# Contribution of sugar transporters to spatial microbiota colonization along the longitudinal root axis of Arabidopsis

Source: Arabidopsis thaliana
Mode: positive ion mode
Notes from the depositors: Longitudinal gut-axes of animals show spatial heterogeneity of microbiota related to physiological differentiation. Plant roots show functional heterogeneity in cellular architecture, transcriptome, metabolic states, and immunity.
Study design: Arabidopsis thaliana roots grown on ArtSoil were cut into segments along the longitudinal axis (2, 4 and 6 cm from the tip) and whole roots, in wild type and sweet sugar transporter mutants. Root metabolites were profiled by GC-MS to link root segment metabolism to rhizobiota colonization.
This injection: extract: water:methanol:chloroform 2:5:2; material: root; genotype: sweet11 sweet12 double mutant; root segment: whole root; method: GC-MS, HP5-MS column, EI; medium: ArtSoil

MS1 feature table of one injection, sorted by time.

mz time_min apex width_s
98.1 21.12 5.6e3 2
85.1 21.12 5.3e3 2
143.0 21.12 5.2e3 2
139.1 21.12 4.9e3 2
159.0 21.12 4.9e3 2
70.1 21.12 4.2e3 2
113.1 21.12 3.7e3 2
91.0 21.12 3.6e3 3
246.1 21.12 3.6e3 2
132.0 21.12 3.5e3 2
156.0 21.12 3.3e3 2
84.1 21.12 3.3e3 2
215.1 21.12 2.9e3 2
172.0 21.12 2.7e3 2
231.1 21.12 2.6e3 2
154.1 21.12 2.5e3 2
171.0 21.12 2.2e3 2
138.0 21.12 2.2e3 2
356.2 21.12 2.1e3 3
185.1 21.12 2.1e3 2
341.2 21.12 1.2e4 2
109.1 21.12 3.7e3 2
157.0 21.12 3.4e3 2
99.0 21.12 3.3e3 2
123.0 21.12 3.2e3 2
497.4 21.12 3.0e3 1
325.2 21.12 2.7e3 2
228.1 21.12 2.5e3 2
266.2 21.12 2.2e3 2
288.1 21.12 2.2e3 2
395.3 21.12 2.1e3 1
116.0 21.19 2.2e3 4
172.1 21.19 5.1e3 2
109.1 21.19 4.6e3 3
130.0 21.19 3.5e3 4
68.1 21.19 2.5e3 2
341.2 21.19 1.7e4 3
111.1 21.19 1.3e4 3
129.0 21.19 1.3e4 3
69.1 21.19 1.2e4 3
131.0 21.19 1.2e4 2
117.0 21.19 1.0e4 3
213.1 21.19 1.0e4 2
247.1 21.19 1.0e4 2
83.1 21.19 1.0e4 3
71.1 21.19 9.9e3 3
159.1 21.19 9.8e3 2
97.1 21.19 9.4e3 3
145.1 21.19 9.0e3 2
98.1 21.19 8.2e3 3
95.1 21.19 7.0e3 3
132.0 21.19 6.8e3 3
113.1 21.19 6.0e3 3
246.1 21.19 6.0e3 2
70.1 21.19 6.0e3 2
112.1 21.19 5.9e3 3
143.0 21.19 5.8e3 3
229.1 21.19 5.8e3 3
231.1 21.19 5.8e3 2
81.0 21.19 5.6e3 3
139.1 21.19 5.5e3 3
84.0 21.19 5.4e3 3
173.0 21.19 4.8e3 3
228.1 21.19 4.8e3 2
82.0 21.19 4.2e3 3
123.1 21.19 3.8e3 3
170.1 21.19 3.6e3 3
171.1 21.19 3.6e3 3
67.0 21.19 3.5e3 4
266.2 21.19 3.2e3 3
249.1 21.19 3.1e3 3
154.1 21.19 2.9e3 3
210.1 21.19 2.6e3 3
257.1 21.19 2.4e3 3
138.0 21.19 2.3e3 2
357.3 21.20 1.3e4 3
85.1 21.20 7.3e3 3
169.1 21.20 6.1e3 2
91.0 21.20 4.4e3 4
157.0 21.20 4.4e3 3
497.4 21.20 4.3e3 2
325.2 21.20 4.2e3 3
215.1 21.20 3.6e3 3
125.1 21.20 2.8e3 3
356.2 21.20 2.1e3 3
110.0 21.20 2.4e3 3
230.1 21.20 2.1e3 3
156.0 21.21 6.6e3 3
185.1 21.21 1.1e4 2
324.2 21.21 4.6e3 2
99.1 21.21 3.9e3 3
137.0 21.21 2.6e3 3
155.1 21.21 2.4e3 4
72.1 21.21 2.3e3 4
414.3 21.22 4.3e3 2
395.4 21.22 3.7e3 2
332.1 21.34 3.0e3 2
179.0 21.40 8.3e3 2
331.1 21.40 6.2e3 2
119.0 21.40 6.2e3 2
